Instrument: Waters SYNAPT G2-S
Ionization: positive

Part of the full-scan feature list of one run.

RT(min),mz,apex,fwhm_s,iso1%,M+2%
0.08,136.060,3.8e2,3,-,-
0.12,428.027,6.4e2,4,-,-
0.25,136.060,3.8e2,6,-,-
0.32,428.028,5.1e2,6,-,-
0.41,124.023,4.5e2,6,-,-
0.41,280.093,4.3e2,4,-,-
0.48,136.059,3.8e2,6,-,-
0.53,280.091,8.9e2,16,-,-
0.58,428.027,4.5e2,5,-,-
0.68,124.023,5.7e2,4,-,-
0.69,428.031,4.1e2,5,-,-
0.70,194.114,5.6e2,6,-,-
0.75,280.091,7.4e2,11,19,-
0.81,150.109,3.8e2,3,-,-
0.88,183.108,4.0e2,4,-,-
0.98,98.974,2.0e3,36,-,-
1.00,124.022,7.7e2,3,-,-
1.01,800.094,1.1e3,7,-,-
1.01,816.091,5.2e2,3,-,-
1.01,183.108,3.8e2,2,-,-
1.02,391.546,1.5e3,10,33,-
1.02,410.018,4.3e2,2,-,-
1.05,636.037,3.8e2,5,-,-
1.10,428.028,3.9e3,8,15,-
1.10,750.113,1.3e3,3,29,-
1.10,507.992,1.1e3,7,-,-
1.10,772.095,4.0e2,2,-,-
1.11,141.063,7.6e2,2,-,-
1.11,136.060,7.3e2,9,-,-
1.11,732.105,6.3e2,4,-,-
1.11,394.534,3.7e2,5,-,-
1.13,775.094,7.4e2,2,27,-
1.13,365.099,4.6e2,6,-,-
1.16,391.547,7.7e2,2,-,-
1.16,537.089,4.9e2,3,-,-
1.18,274.906,4.7e2,4,-,-
1.18,301.070,4.3e2,5,-,-
1.18,234.913,3.9e2,4,-,-
1.19,128.951,4.4e3,5,-,-
1.19,104.990,1.1e3,4,-,-
1.19,268.993,8.0e2,4,-,-
1.19,316.914,6.0e2,4,-,-
1.21,186.992,1.2e3,4,-,-
1.21,262.977,4.7e2,3,-,-
1.24,775.594,4.2e2,3,-,-
1.25,537.086,5.0e2,5,33,-
1.25,775.095,6.3e2,4,53,-
1.26,786.089,3.8e2,4,-,-
1.30,280.089,5.0e2,2,-,-
1.31,507.992,4.4e2,1,-,-
1.32,507.994,5.2e2,2,-,-
1.37,194.115,6.9e2,2,-,-
1.39,111.091,3.8e2,1,-,-
1.42,124.022,7.2e2,1,18,21
1.42,798.067,3.8e2,4,-,-
1.43,256.960,4.6e2,1,-,-
1.50,750.114,6.5e2,5,-,-
1.53,507.994,4.5e2,3,-,-
1.56,732.103,4.5e2,4,25,-
1.60,537.088,2.6e3,4,54,-
1.60,548.079,9.7e2,3,47,-
1.61,150.110,4.1e2,3,-,-
1.61,428.029,1.2e3,13,-,-
1.61,507.993,7.9e2,3,19,-
1.61,566.184,3.8e2,4,-,-
1.62,82.996,6.4e2,5,-,-
1.66,775.093,4.3e2,2,61,-
1.72,428.023,4.5e2,1,-,-
1.73,256.960,5.5e2,4,-,-
1.75,136.060,4.9e2,7,-,-
1.83,775.588,4.8e2,1,-,-
1.85,280.091,7.3e2,3,-,-
1.86,775.093,5.0e2,6,-,-
1.97,183.109,3.8e2,2,-,-
2.03,428.025,4.6e2,3,20,-
2.04,384.558,3.8e2,1,-,-
2.04,775.090,4.5e2,2,73,-
2.07,124.022,7.6e2,19,-,-
2.08,194.114,4.4e2,9,-,-
2.09,428.026,4.6e2,4,-,-
2.19,775.604,4.5e2,4,-,-
2.20,82.997,6.2e2,7,-,-
2.21,384.556,3.8e2,4,-,-
2.22,136.059,1.2e3,6,-,-
2.24,82.996,5.8e2,2,-,-
2.29,775.596,1.4e3,11,64,-
2.29,794.075,3.9e2,1,-,-
2.30,786.085,5.4e2,5,-,-
2.31,124.023,7.9e2,5,-,-
2.34,194.113,6.2e2,4,-,-
2.36,775.095,2.1e3,14,34,-
2.36,776.593,4.2e2,2,-,-
2.37,428.028,6.7e2,7,-,-
2.41,280.091,7.2e2,18,17,-
2.44,194.116,4.0e2,2,-,-
2.45,786.088,6.1e2,2,-,-
2.46,150.110,4.1e2,1,-,-
2.46,428.028,5.8e2,18,-,-
2.48,776.092,6.2e2,4,13,-
2.64,136.059,7.8e2,5,-,-
2.67,776.101,4.3e2,2,-,-
2.80,194.113,4.4e2,3,-,-
2.81,240.981,3.8e2,1,-,-
2.84,775.100,9.2e2,2,50,-
2.85,194.116,4.3e2,4,-,-
2.87,136.060,4.3e2,7,-,-
2.93,256.960,1.1e3,1,-,-
2.98,82.996,6.4e2,13,-,-
3.08,140.000,4.4e2,6,-,-
3.20,124.023,8.4e2,5,-,-
3.20,240.981,4.5e2,1,-,-
3.24,194.114,7.2e2,3,-,-
3.30,280.092,7.2e2,6,-,-
3.41,428.029,5.3e2,11,-,-
3.43,136.060,4.4e2,5,-,-
3.47,194.114,5.9e2,5,-,-
3.49,124.022,8.0e2,11,-,-
3.50,280.092,7.0e2,11,-,-
3.50,150.110,4.0e2,5,-,-
3.52,183.109,4.1e2,3,-,-
3.63,256.960,8.4e2,38,-,-
3.64,775.093,4.8e2,3,-,-
3.68,140.000,4.5e2,4,-,-
3.74,136.059,4.6e2,9,-,-
3.82,214.949,3.9e2,3,-,-
3.89,775.096,3.8e2,4,-,-
3.89,111.090,4.0e2,6,-,-
3.90,767.596,8.2e2,2,-,-
3.90,384.559,5.8e2,6,-,-
3.92,384.556,4.9e2,15,-,-
4.04,280.093,6.6e2,13,-,-
4.04,194.114,4.7e2,15,-,-
4.06,124.022,7.7e2,5,-,-
4.06,365.100,4.1e2,5,-,-
4.10,797.559,2.6e3,11,66,-
4.10,819.041,7.1e2,23,66,-
4.10,775.099,6.3e2,15,-,-
4.10,830.531,4.2e2,10,-,-
4.10,735.111,4.1e2,7,-,-
4.14,767.098,1.5e5,11,49,-
4.14,778.088,2.9e4,11,53,-
4.14,786.071,1.2e4,11,29,6
4.14,428.028,1.1e4,11,15,4
4.14,507.993,8.4e3,11,15,4
4.14,513.606,7.4e3,9,38,-
4.14,789.078,7.1e3,11,71,-
4.14,511.734,7.0e3,9,54,-
4.14,797.063,5.7e3,11,53,-
4.14,786.573,5.6e3,11,63,-
4.14,1026.205,5.4e3,9,32,17
4.14,779.586,3.9e3,12,6,-
4.14,1106.169,2.5e3,11,51,16
4.14,524.596,2.3e3,9,25,-
4.14,519.061,2.2e3,11,58,-
4.14,519.220,2.1e3,9,36,-
4.14,800.065,1.7e3,10,23,8
4.14,805.044,1.3e3,11,37,-
4.14,524.384,1.3e3,12,68,-
4.14,136.059,1.2e3,11,-,-
4.14,564.580,8.9e2,9,-,-
4.14,553.588,8.7e2,9,47,-
4.14,527.056,8.1e2,6,-,-
4.14,599.184,7.9e2,10,-,-
4.14,529.975,7.6e2,12,-,-
4.14,800.569,7.4e2,14,51,-
4.14,805.543,6.1e2,12,77,-
4.14,531.708,5.4e2,13,67,-
4.14,159.056,4.9e2,13,-,-
4.14,759.088,4.3e2,16,-,-
4.14,534.051,4.0e2,11,-,-
4.14,383.548,3.8e2,9,-,-
4.17,768.599,1.2e4,14,11,2
4.17,808.052,2.3e3,11,55,-
4.17,526.387,2.1e3,11,-,-
4.17,766.091,1.7e3,15,-,-
4.17,758.092,1.6e3,12,25,-
4.17,410.016,1.1e3,13,-,-
4.17,260.114,8.0e2,11,21,-
4.17,790.571,6.6e2,11,-,-
4.17,816.035,6.1e2,22,69,-
4.17,793.554,5.9e2,11,28,-
4.17,924.138,5.2e2,9,-,-
4.17,758.595,4.8e2,9,83,-
4.17,572.564,4.7e2,11,-,-
4.17,1062.742,4.6e2,16,-,-
4.22,827.018,4.4e2,14,-,-
4.25,787.077,1.1e3,14,68,-
4.32,136.060,4.7e2,10,-,-
4.44,766.085,7.7e2,9,57,-
4.45,562.593,1.6e3,9,51,-
4.45,766.093,1.2e3,12,-,-
4.47,214.950,3.9e2,18,-,-
4.50,727.115,3.4e3,7,65,-
4.50,738.110,5.5e2,6,71,-
4.52,738.103,5.5e2,9,71,-
4.54,783.081,1.3e3,10,31,-
4.54,136.060,7.3e2,9,-,-
4.54,783.587,6.1e2,9,66,-
4.54,280.093,5.8e2,7,-,-
4.55,789.584,5.1e2,8,-,-
